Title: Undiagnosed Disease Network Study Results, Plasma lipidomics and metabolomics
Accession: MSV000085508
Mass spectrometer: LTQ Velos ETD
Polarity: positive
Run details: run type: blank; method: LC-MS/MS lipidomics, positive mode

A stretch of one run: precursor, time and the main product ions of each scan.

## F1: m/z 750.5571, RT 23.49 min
732.5889 1000; 733.5705 710; 731.6273 506; 690.6150 452; 663.5045 417; 715.5878 413; 692.5496 362; 686.6608 280; 665.2397 248; 687.6172 236; 691.7231 225; 707.2883 191; 689.6279 178; 742.0547 136

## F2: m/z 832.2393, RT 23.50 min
355.0701 1000; 281.0513 475; 221.0844 466; 299.0617 320; 149.0449 305; 415.0371 264; 341.0178 258; 285.0100 217; 359.0287 196; 225.0430 167; 239.0950 151; 400.9853 130; 266.9991 99; 147.0656 93

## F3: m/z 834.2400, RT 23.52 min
355.0697 1000; 357.0674 724; 221.0842 688; 281.0513 670; 149.0448 599; 356.0704 454; 299.0622 353; 285.0099 258; 341.0190 251; 225.0435 237; 283.0487 218; 415.0350 195; 282.0516 194; 343.0170 187

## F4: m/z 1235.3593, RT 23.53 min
1187.2131 1000; 1209.7438 547; 1218.1251 536; 1219.0663 488; 429.1757 482; 1103.7667 448; 1186.5959 428; 1175.8185 396; 1200.2598 385; 1133.9467 364; 1201.3269 348; 1178.9246 338; 1176.9626 317; 901.6826 283

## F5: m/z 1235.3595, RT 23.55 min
1186.2084 1000; 1217.3044 986; 503.2092 765; 1184.3901 730; 1226.9100 557; 1052.9789 529; 1175.9974 449; 1218.0258 415; 1199.1190 401; 1175.1383 399; 1010.1087 368; 1132.3846 340; 1200.1656 331; 295.1641 316

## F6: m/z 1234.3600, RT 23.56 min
1149.7632 1000; 1173.7885 566; 1184.9015 451; 355.1313 403; 889.2706 394; 1101.6823 391; 1115.3573 311; 1216.2820 302; 1199.1328 288; 1216.9663 281; 1146.1001 245; 1104.1361 224; 1120.9080 212; 292.0258 200

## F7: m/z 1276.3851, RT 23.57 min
1259.8700 1000; 1189.2493 456; 1258.7791 379; 1241.7749 361; 499.4875 281; 1225.4117 270; 1233.8329 259; 797.6843 204; 1232.3389 191; 1130.2102 160; 802.7795 157; 1219.8561 155; 1189.8832 145; 1116.6146 134

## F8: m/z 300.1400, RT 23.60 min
282.2175 1000; 283.2762 850; 240.1858 194; 168.1092 156; 258.2980 141; 252.1892 139; 155.8165 118; 101.0713 112; 241.0408 110; 138.1004 106; 214.1853 82; 264.1461 78; 273.2003 70; 158.1943 57

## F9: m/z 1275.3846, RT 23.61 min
1257.7981 1000; 1191.6943 711; 1223.0144 506; 1232.7560 500; 1187.9275 438; 1215.8907 396; 1218.4977 281; 1168.2635 237; 589.3518 228; 1259.1714 213; 504.5423 188; 1118.9570 150; 1216.9541 143; 1012.8083 139

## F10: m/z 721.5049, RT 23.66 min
703.5342 1000; 661.5428 712; 704.6092 499; 685.5631 496; 702.6160 469; 660.6998 398; 636.1658 394; 663.3978 355; 686.7297 239; 643.5782 232; 662.5472 192; 591.4261 159; 647.1044 147; 633.6074 122

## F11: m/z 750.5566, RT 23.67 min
732.4874 1000; 715.5326 813; 692.2584 778; 663.5175 576; 690.5637 530; 733.5177 441; 731.6198 371; 704.5276 293; 665.3627 291; 714.5428 242; 723.5295 238; 740.9945 225; 687.4197 207; 438.2228 195

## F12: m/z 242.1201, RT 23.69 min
182.0882 1000; 224.1671 952; 225.2375 284; 200.1341 274; 183.1610 214; 196.0912 175; 223.2837 128; 206.1700 126; 205.1585 120; 199.1487 108; 169.1728 99; 168.1532 89; 153.1348 79; 166.1697 70
